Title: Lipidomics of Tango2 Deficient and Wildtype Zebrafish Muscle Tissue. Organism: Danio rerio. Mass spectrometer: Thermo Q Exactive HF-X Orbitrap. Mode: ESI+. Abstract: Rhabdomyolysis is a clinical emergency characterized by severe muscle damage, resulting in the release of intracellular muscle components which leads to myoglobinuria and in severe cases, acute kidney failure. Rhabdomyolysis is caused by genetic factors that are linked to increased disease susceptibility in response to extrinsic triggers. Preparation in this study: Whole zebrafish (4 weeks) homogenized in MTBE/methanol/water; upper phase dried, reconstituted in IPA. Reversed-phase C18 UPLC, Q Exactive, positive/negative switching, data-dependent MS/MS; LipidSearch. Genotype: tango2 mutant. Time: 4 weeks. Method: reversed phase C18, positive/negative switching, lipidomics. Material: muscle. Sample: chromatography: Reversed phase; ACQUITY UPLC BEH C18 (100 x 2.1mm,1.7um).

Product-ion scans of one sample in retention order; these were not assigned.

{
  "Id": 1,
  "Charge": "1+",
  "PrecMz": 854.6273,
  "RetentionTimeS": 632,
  "peaks": [[60.081,1],[86.097,6],[125.000,3],[184.074,100]]
}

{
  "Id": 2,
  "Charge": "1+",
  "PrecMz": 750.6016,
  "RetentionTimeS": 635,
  "peaks": [[57.070,1],[60.081,1],[60.933,1],[60.937,1],[67.055,3],[69.071,2],[79.055,3],[81.071,4],[83.086,1],[86.097,5],[88.113,8],[91.055,3],[93.070,3],[95.086,3],[105.070,3],[107.086,3],[117.070,1],[119.086,3],[121.101,2],[125.000,2],[129.055,1],[131.086,1],[133.102,2],[147.117,2],[161.133,1],[184.074,100],[203.180,1],[266.286,1],[292.300,2],[361.274,7],[364.260,2],[387.289,8],[390.278,3],[709.979,2]]
}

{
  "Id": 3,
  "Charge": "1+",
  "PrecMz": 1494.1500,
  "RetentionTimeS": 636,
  "peaks": [[104.108,1],[125.000,3],[184.074,100],[198.090,1],[734.571,3],[760.587,4]]
}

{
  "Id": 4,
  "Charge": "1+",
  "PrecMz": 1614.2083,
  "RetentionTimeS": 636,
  "peaks": [[125.000,4],[184.074,100],[198.089,2],[760.588,3],[854.629,4]]
}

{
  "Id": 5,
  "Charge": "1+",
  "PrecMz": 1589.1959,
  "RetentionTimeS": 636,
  "peaks": [[125.000,4],[184.074,100],[185.077,6],[198.089,2],[760.586,1],[829.619,1]]
}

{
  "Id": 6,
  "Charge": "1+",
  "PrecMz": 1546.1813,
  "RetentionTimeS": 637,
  "peaks": [[125.000,3],[184.074,100],[185.077,1],[198.090,2],[760.587,4],[786.601,4]]
}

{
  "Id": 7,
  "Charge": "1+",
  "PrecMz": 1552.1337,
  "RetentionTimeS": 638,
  "peaks": [[125.000,3],[184.074,100],[760.587,6]]
}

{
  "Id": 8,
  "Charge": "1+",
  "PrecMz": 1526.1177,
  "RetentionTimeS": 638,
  "peaks": [[125.000,3],[184.074,100],[185.077,2],[734.570,7]]
}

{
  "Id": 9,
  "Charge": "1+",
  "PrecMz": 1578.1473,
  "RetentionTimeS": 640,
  "peaks": [[125.000,3],[184.074,100],[760.587,1],[786.602,5]]
}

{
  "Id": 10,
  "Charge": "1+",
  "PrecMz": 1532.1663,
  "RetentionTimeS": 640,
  "peaks": [[125.000,3],[184.074,100],[185.077,2],[196.073,1],[198.089,2],[734.575,1],[760.586,2],[772.587,2],[798.605,1]]
}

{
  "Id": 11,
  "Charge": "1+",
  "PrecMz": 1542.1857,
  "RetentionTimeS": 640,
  "peaks": [[125.000,3],[184.074,100],[185.077,1],[198.089,2],[651.537,1],[760.587,2],[782.601,4]]
}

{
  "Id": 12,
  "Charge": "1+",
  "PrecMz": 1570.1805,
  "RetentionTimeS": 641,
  "peaks": [[125.000,3],[184.074,100],[198.090,2],[760.586,4],[810.602,4]]
}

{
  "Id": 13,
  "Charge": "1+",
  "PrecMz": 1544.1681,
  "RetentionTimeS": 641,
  "peaks": [[125.000,3],[184.074,100],[185.077,1],[198.089,1],[734.570,3],[810.603,3]]
}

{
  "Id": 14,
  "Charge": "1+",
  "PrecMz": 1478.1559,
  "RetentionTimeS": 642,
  "peaks": [[104.108,1],[125.000,3],[184.074,100],[198.089,2],[718.575,4],[760.587,3]]
}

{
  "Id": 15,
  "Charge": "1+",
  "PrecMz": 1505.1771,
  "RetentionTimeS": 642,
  "peaks": [[104.108,1],[125.000,3],[184.074,100],[185.077,6],[198.089,2],[744.590,2],[745.593,2],[760.587,1],[761.589,1]]
}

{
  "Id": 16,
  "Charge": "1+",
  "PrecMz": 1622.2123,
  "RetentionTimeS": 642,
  "peaks": [[125.000,4],[184.074,100],[185.077,3],[198.089,2],[760.586,1],[786.602,2],[836.617,2],[862.634,1]]
}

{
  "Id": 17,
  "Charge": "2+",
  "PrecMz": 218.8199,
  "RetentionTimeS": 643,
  "peaks": [[51.259,43],[52.322,45],[60.936,100],[71.698,39],[85.406,41],[100.912,42]]
}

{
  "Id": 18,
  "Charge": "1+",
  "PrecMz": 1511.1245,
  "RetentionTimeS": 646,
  "peaks": [[125.000,3],[184.074,100],[185.077,7],[760.584,3],[761.594,4]]
}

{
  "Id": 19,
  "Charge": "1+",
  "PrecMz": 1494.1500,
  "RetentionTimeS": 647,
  "peaks": [[104.107,1],[125.000,3],[184.074,100],[185.077,2],[198.089,1],[734.570,4],[760.587,4]]
}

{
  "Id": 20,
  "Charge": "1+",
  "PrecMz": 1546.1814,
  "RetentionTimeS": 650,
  "peaks": [[125.000,3],[184.074,100],[198.090,1],[760.588,4],[786.601,4]]
}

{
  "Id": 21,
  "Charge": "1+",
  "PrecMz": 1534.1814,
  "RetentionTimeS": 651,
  "peaks": [[125.000,3],[184.074,100],[198.089,2],[214.976,1],[748.585,4],[786.602,4]]
}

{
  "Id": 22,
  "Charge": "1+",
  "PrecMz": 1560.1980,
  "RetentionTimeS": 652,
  "peaks": [[125.000,3],[184.074,100],[198.089,1],[651.537,1],[774.601,4],[786.602,4]]
}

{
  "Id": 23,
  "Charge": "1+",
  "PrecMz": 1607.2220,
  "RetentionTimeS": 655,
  "peaks": [[125.000,4],[184.074,100],[185.077,6],[198.089,2],[627.535,1],[628.535,1],[787.603,1],[820.626,2],[821.622,2]]
}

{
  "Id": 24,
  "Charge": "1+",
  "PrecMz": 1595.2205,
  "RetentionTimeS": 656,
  "peaks": [[125.000,3],[184.074,100],[185.077,6],[198.089,1],[215.036,1],[774.602,1],[775.605,1],[820.624,2],[821.625,3]]
}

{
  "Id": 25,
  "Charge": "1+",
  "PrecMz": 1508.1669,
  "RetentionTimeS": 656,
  "peaks": [[125.000,3],[184.074,100],[198.089,2],[734.568,2],[748.585,3],[760.586,3],[774.601,2]]
}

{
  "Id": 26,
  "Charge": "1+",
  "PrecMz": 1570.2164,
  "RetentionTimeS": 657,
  "peaks": [[125.000,3],[184.074,100],[185.077,4],[198.089,2],[774.603,2],[796.619,3]]
}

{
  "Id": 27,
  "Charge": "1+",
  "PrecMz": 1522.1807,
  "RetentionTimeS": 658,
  "peaks": [[125.000,3],[184.074,100],[198.090,1],[748.588,5],[774.601,5]]
}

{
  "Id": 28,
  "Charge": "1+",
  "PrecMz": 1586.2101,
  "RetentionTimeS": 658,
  "peaks": [[125.000,3],[184.074,100],[185.077,3],[198.090,1],[774.600,4],[812.617,3]]
}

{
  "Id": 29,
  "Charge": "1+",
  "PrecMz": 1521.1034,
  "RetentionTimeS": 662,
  "peaks": [[105.070,2],[107.086,2],[109.102,3],[117.070,1],[119.086,2],[121.101,2],[123.117,2],[125.000,3],[131.086,2],[133.101,2],[135.117,1],[147.118,1],[184.074,100],[185.077,7],[198.089,1],[263.237,1],[294.316,3],[307.302,2],[385.274,24],[386.277,9],[392.293,8],[393.296,3],[603.536,31],[604.539,24],[636.546,1],[760.589,2],[761.588,2],[774.603,1]]
}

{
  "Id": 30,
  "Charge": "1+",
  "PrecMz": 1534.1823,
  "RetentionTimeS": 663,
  "peaks": [[125.000,3],[184.074,100],[198.090,1],[760.587,4],[774.602,3]]
}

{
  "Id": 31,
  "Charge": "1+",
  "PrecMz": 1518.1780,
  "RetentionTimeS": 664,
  "peaks": [[125.000,3],[184.074,100],[198.090,1],[744.591,3],[774.602,5]]
}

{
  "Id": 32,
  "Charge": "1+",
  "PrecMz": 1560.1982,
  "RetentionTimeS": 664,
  "peaks": [[125.000,3],[184.074,100],[185.078,1],[198.089,2],[774.601,3],[786.604,2]]
}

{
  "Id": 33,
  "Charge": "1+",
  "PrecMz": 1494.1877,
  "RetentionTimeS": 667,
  "peaks": [[104.107,1],[125.000,3],[184.074,100],[185.077,2],[198.090,1],[720.591,4],[746.603,1],[774.600,2]]
}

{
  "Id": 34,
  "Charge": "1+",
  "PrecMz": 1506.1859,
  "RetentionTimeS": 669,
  "peaks": [[125.000,3],[184.074,100],[198.089,2],[746.607,3],[760.589,2]]
}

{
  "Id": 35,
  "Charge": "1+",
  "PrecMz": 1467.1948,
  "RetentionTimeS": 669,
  "peaks": [[104.107,1],[125.000,3],[184.074,100],[185.077,6],[198.089,2],[720.595,2],[721.592,2],[746.607,2],[747.612,2]]
}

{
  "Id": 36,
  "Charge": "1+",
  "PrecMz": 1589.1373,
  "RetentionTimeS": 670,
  "peaks": [[111.118,2],[117.070,2],[119.086,3],[121.101,2],[123.117,2],[127.930,1],[129.070,2],[131.086,3],[133.102,3],[145.101,3],[147.117,1],[157.101,1],[171.116,2],[184.074,21],[185.077,3],[203.180,2],[214.928,2],[214.955,7],[214.976,8],[214.998,3],[215.029,1],[215.059,1],[248.732,1],[267.270,1],[301.704,2],[310.310,2],[341.306,6],[342.310,1],[356.295,3],[388.292,1],[388.750,1],[652.541,1],[653.552,100],[654.555,90],[655.556,2],[710.414,1]]
}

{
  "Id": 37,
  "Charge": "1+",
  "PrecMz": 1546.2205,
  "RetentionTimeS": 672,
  "peaks": [[125.000,3],[184.074,100],[185.077,1],[198.089,2],[653.557,2],[746.610,4],[800.618,2]]
}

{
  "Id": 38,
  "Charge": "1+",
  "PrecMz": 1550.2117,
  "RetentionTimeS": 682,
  "peaks": [[125.000,3],[184.074,100],[185.077,2],[198.089,2],[762.602,4],[788.617,4]]
}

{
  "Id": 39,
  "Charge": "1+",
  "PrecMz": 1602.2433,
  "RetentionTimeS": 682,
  "peaks": [[125.000,3],[184.074,100],[198.089,2],[788.617,4],[814.633,4]]
}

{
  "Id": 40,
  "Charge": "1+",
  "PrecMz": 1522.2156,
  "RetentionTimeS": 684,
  "peaks": [[125.000,3],[184.074,100],[185.077,1],[198.089,1],[734.605,2],[760.619,3],[762.606,2],[788.619,2]]
}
